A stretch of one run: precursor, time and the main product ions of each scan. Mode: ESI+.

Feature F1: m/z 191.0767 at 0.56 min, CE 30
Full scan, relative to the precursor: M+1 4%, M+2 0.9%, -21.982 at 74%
191.077 100 / 105.963 1 / 122.925 1 / 111.055 1

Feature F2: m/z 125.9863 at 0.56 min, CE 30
84.960 100

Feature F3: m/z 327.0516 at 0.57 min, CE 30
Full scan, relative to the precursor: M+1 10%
191.077 100 / 122.924 7

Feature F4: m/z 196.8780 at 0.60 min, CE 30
179.090 100 / 196.878 80 / 138.053 57 / 137.069 41 / 180.075 36 / 162.064 16 / 82.037 4

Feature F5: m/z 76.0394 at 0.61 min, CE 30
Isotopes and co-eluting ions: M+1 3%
76.039 100 / 58.065 1

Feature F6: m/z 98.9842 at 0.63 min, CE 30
98.984 100 / 80.974 1

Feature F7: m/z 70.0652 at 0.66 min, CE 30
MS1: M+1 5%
70.065 100

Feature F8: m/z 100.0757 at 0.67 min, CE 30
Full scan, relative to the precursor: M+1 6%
100.076 100 / 72.045 1

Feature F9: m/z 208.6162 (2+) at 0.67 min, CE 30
60.044 100 / 181.109 83 / 175.119 49 / 110.071 45 / 166.061 43 / 136.087 38 / 272.171 34 / 117.066 33 / 329.193 28 / 192.077 26 / 70.065 25 / 136.590 24 / 145.061 16 / 84.081 15 / 164.082 15 / 70.029 9 / 86.060 7 / 85.028 7 / 127.087 7 / 138.066 6 / 255.146 6 / 116.071 6 / 158.092 6 / 155.082 6 / 123.055 4 / 88.039 4 / 165.100 4

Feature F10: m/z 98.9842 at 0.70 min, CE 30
98.984 100 / 80.973 1 / 82.065 1

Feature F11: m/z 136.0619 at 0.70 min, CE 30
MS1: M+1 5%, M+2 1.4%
136.062 100 / 72.044 2

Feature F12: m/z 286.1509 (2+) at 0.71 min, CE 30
286.151 100 / 70.065 31 / 127.087 16 / 227.102 15 / 416.226 14 / 269.124 11 / 116.071 9 / 154.061 6 / 112.087 5 / 155.081 5 / 252.098 4 / 268.140 4 / 209.092 4 / 175.119 3 / 417.225 3 / 255.145 3 / 115.086 3 / 329.194 3 / 251.113 3 / 226.119 3 / 158.092 2 / 208.108 2 / 257.143 2 / 426.207 1 / 224.103 1 / 113.071 1 / 72.081 1 / 241.130 1

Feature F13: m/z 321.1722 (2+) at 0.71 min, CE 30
70.065 100 / 400.230 76 / 249.145 41 / 329.193 36 / 497.283 20 / 127.087 17 / 72.081 17 / 117.066 17 / 141.102 14 / 401.233 14 / 145.061 12 / 155.081 10 / 249.647 10 / 175.119 8 / 169.097 7 / 312.168 7 / 86.060 6 / 255.144 6 / 129.102 6 / 414.237 5 / 84.081 5 / 554.305 5 / 498.289 4 / 330.197 4 / 542.291 4

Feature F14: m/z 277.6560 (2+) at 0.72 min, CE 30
70.065 100 / 400.230 47 / 127.087 47 / 155.082 19 / 329.193 19 / 255.145 12 / 175.119 11 / 249.145 9 / 401.233 8 / 148.060 8 / 213.086 8 / 457.250 7 / 130.050 6 / 312.166 6 / 84.081 6 / 84.044 6 / 383.202 5 / 272.172 4 / 141.102 4

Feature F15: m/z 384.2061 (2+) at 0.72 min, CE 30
320.177 100 / 86.060 95 / 101.071 86 / 526.298 66 / 469.277 51 / 639.346 48 / 481.252 37 / 171.076 34 / 143.081 33 / 320.678 32 / 129.066 29 / 301.187 29 / 396.187 27 / 235.142 24 / 84.081 17 / 129.102 16 / 244.165 16 / 110.071 15 / 640.348 15 / 156.077 14 / 527.304 13 / 470.281 12 / 127.087 12 / 147.113 10 / 453.262 10 / 223.155 10 / 155.082 9 / 339.167 8

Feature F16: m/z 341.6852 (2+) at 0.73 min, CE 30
162.076 100 / 329.193 54 / 244.129 41 / 457.251 39 / 180.086 37 / 85.028 35 / 144.065 34 / 306.120 28 / 277.656 25 / 127.087 22 / 222.097 21 / 145.050 21 / 440.227 20 / 101.071 19 / 204.086 19 / 458.240 18 / 278.151 18 / 129.102 17 / 155.081 15 / 127.039 15 / 115.087 14 / 554.305 14 / 129.066 13 / 126.055 12 / 110.071 12 / 175.119 12 / 84.081 12 / 324.126 10

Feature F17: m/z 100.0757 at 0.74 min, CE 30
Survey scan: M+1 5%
100.076 100 / 72.044 1

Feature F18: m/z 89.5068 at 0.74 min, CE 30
44.049 100 / 77.999 12 / 87.004 9

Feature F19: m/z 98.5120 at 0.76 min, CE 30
80.974 100

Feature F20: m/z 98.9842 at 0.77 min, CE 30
98.984 100 / 80.974 1

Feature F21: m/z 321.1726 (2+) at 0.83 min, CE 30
70.065 100 / 400.230 73 / 249.145 32 / 329.194 30 / 117.066 19 / 497.282 16 / 127.087 15 / 72.081 14 / 141.103 12 / 401.237 11 / 145.061 11 / 155.082 11 / 249.645 9 / 175.119 9 / 86.060 7 / 414.234 7 / 312.167 7 / 255.145 7 / 169.098 6 / 84.081 6 / 554.305 5 / 129.102 4 / 498.285 4 / 542.297 4

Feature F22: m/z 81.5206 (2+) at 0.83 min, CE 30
79.018 100 / 70.013 94 / 58.505 58 / 67.510 51 / 56.965 37 / 61.007 29 / 49.499 26 / 42.034 16 / 88.023 14 / 79.054 9 / 79.520 8 / 53.039 8 / 76.515 6 / 90.526 4

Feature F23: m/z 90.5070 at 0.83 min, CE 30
44.049 100 / 88.004 5

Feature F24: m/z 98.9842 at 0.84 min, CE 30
98.984 100 / 80.974 1 / 77.999 1

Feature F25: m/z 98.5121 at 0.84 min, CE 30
80.974 100 / 77.999 76

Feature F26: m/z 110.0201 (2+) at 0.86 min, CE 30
77.999 100 / 87.004 97 / 89.507 38 / 113.964 29 / 98.512 26 / 131.974 9 / 88.004 7 / 68.993 7 / 87.505 6 / 78.500 5 / 99.512 4

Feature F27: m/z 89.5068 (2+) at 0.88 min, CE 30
77.999 100 / 44.049 91 / 87.004 70 / 113.964 50 / 42.034 15 / 82.997 14 / 68.993 9 / 131.974 7 / 89.507 4

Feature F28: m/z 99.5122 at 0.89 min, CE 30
80.973 100 / 88.004 90 / 71.049 74 / 78.999 64 / 69.033 53 / 72.044 52 / 58.029 45

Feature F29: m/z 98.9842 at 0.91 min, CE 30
98.984 100 / 88.004 1 / 77.999 1 / 71.049 1 / 80.974 1 / 87.004 1

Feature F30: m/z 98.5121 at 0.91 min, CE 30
77.999 100 / 87.004 95 / 80.974 71 / 56.965 55 / 71.049 52

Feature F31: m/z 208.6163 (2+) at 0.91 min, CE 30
60.044 100 / 175.119 48 / 117.066 32 / 272.172 31 / 329.193 27 / 70.065 24 / 136.590 22 / 145.061 13 / 84.081 11 / 127.087 7 / 330.198 7 / 144.066 7 / 70.029 6 / 255.145 6 / 174.969 5 / 85.029 5 / 165.100 4 / 89.071 4 / 110.071 4 / 86.060 4 / 312.167 4 / 155.081 4 / 116.071 4 / 125.071 4

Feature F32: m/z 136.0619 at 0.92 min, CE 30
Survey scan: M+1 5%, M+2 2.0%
136.062 100 / 136.090 1 / 136.040 1

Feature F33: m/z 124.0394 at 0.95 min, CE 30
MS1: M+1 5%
124.039 100 / 80.049 1

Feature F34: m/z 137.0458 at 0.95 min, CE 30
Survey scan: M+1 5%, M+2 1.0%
137.046 100 / 137.068 1 / 137.018 1 / 137.073 1 / 137.107 1

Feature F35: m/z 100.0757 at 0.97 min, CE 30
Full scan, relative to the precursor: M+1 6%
100.076 100 / 100.040 1

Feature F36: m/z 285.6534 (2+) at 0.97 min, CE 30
70.065 100 / 416.225 66 / 127.087 57 / 155.082 19 / 329.194 14 / 255.145 11 / 417.229 11 / 175.119 8 / 257.142 7 / 426.210 6 / 272.171 6 / 399.199 5 / 116.071 5 / 398.216 4 / 112.087 4

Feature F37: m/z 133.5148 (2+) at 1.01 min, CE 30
122.007 100 / 88.039 87 / 84.044 86 / 74.024 83 / 113.964 77 / 88.076 37 / 87.056 30 / 116.034 29 / 113.001 26 / 155.974 25 / 116.071 24 / 139.979 22 / 131.012 16 / 70.065 15 / 87.100 15 / 97.028 15 / 69.070 11 / 108.009 10 / 85.047 9 / 122.508 9 / 197.001 8 / 69.033 7 / 55.029 7 / 131.974 7 / 57.034 7 / 224.995 7 / 99.004 6 / 115.087 6

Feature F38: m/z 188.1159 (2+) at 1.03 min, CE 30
130.086 100 / 147.113 86 / 84.081 83 / 86.096 64 / 141.102 45 / 88.039 42 / 129.102 39 / 70.065 27 / 166.086 27 / 72.081 26 / 69.070 22 / 201.123 18 / 122.089 16 / 71.069 16 / 110.023 16 / 142.123 16 / 85.040 10 / 84.045 10 / 124.039 9 / 70.029 9 / 113.107 8 / 60.044 8 / 116.071 8 / 98.024 7 / 158.105 7 / 175.119 7 / 74.060 7 / 117.074 7

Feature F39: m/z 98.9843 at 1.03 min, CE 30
98.984 100 / 87.004 2 / 77.999 2 / 88.004 2 / 71.049 2 / 80.974 1 / 78.999 1 / 43.018 1 / 42.034 1

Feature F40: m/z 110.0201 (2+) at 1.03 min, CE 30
77.999 100 / 87.004 88 / 89.507 39 / 113.964 28 / 98.512 24 / 131.974 9 / 88.004 7 / 68.993 6 / 78.500 5 / 87.505 5 / 99.512 4

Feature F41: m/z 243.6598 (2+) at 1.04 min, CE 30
86.096 100 / 70.065 24 / 355.198 16 / 147.113 13 / 84.081 12 / 129.102 12 / 131.118 11 / 354.213 10 / 208.110 8 / 132.066 7 / 181.097 6 / 201.956 6 / 130.086 6 / 87.100 5 / 69.070 5 / 209.091 4

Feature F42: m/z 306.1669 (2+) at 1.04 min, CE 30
70.065 100 / 127.087 73 / 457.252 45 / 329.193 43 / 440.226 31 / 155.081 25 / 101.071 19 / 136.076 16 / 175.119 16 / 277.656 14 / 84.045 11 / 255.146 11 / 72.081 9 / 269.143 9 / 458.255 9 / 272.172 8 / 439.241 8 / 193.098 7 / 84.081 7 / 172.108 7 / 115.087 7 / 159.113 6 / 330.196 6 / 441.230 6 / 312.166 6 / 129.102 5 / 212.139 4 / 226.119 4

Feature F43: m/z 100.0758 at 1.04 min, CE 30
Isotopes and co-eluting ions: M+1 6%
100.076 100 / 100.040 1

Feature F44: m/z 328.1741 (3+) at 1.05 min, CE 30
429.209 100 / 440.225 91 / 175.119 52 / 457.252 37 / 127.087 37 / 129.102 33 / 414.235 31 / 543.287 30 / 255.146 26 / 115.087 25 / 272.173 24 / 155.081 23 / 430.210 22 / 269.142 20 / 441.227 20 / 411.198 19 / 136.076 19 / 141.102 17 / 330.198 16 / 256.147 16 / 312.166 15 / 511.288 15 / 310.116 14 / 372.188 14 / 117.066 13 / 226.119 13 / 212.140 11 / 187.072 11

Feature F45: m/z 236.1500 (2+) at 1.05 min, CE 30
129.102 100 / 70.065 89 / 130.050 43 / 84.044 36 / 84.081 35 / 72.081 26 / 227.103 17 / 228.171 12 / 115.087 11 / 181.134 11 / 86.096 11 / 101.107 9 / 147.076 9 / 218.139 8 / 210.160 8 / 244.130 8 / 183.149 8 / 140.604 7 / 244.166 6

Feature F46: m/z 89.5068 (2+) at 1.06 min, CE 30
77.999 100 / 87.004 78 / 44.050 55 / 113.964 46 / 42.034 18 / 82.997 12 / 68.994 8 / 89.507 7 / 131.974 7 / 72.044 5

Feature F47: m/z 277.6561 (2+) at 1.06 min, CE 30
70.065 100 / 400.231 75 / 127.087 68 / 155.082 27 / 329.193 23 / 255.146 15 / 401.233 14 / 249.146 11 / 175.119 10 / 383.204 7 / 312.167 7 / 141.102 5 / 272.172 5

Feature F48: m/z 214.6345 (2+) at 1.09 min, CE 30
72.081 100 / 329.193 31 / 175.119 21 / 70.065 9 / 272.172 8 / 127.087 7 / 55.054 6 / 312.167 5 / 330.196 5 / 129.102 4

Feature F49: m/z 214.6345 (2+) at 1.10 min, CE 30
72.081 100 / 329.194 31 / 175.119 19 / 272.172 9 / 70.065 7 / 127.087 5 / 312.167 5 / 55.054 5 / 330.196 4 / 73.084 4

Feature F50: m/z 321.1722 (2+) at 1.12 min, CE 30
70.065 100 / 400.231 78 / 249.145 43 / 329.193 38 / 497.285 19 / 117.066 17 / 141.102 16 / 127.087 15 / 401.233 14 / 145.061 13 / 249.647 13 / 155.082 10 / 175.119 8 / 255.146 7 / 169.098 7 / 312.166 6 / 72.081 6 / 330.198 5 / 272.172 5 / 498.287 5 / 383.204 5 / 242.114 4

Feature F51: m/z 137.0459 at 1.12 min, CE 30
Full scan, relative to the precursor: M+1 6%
137.046 100 / 121.065 3

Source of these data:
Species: Lacticaseibacillus casei
Instrument: Thermo Orbitrap Exploris 120
Run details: medium: MRS; dose: 1.5 mM; method: positive ion mode, reversed phase; genotype: wild type; treatment: hydrogen peroxide oxidative stress; material: bacterial cells; time: 2 hours
Study: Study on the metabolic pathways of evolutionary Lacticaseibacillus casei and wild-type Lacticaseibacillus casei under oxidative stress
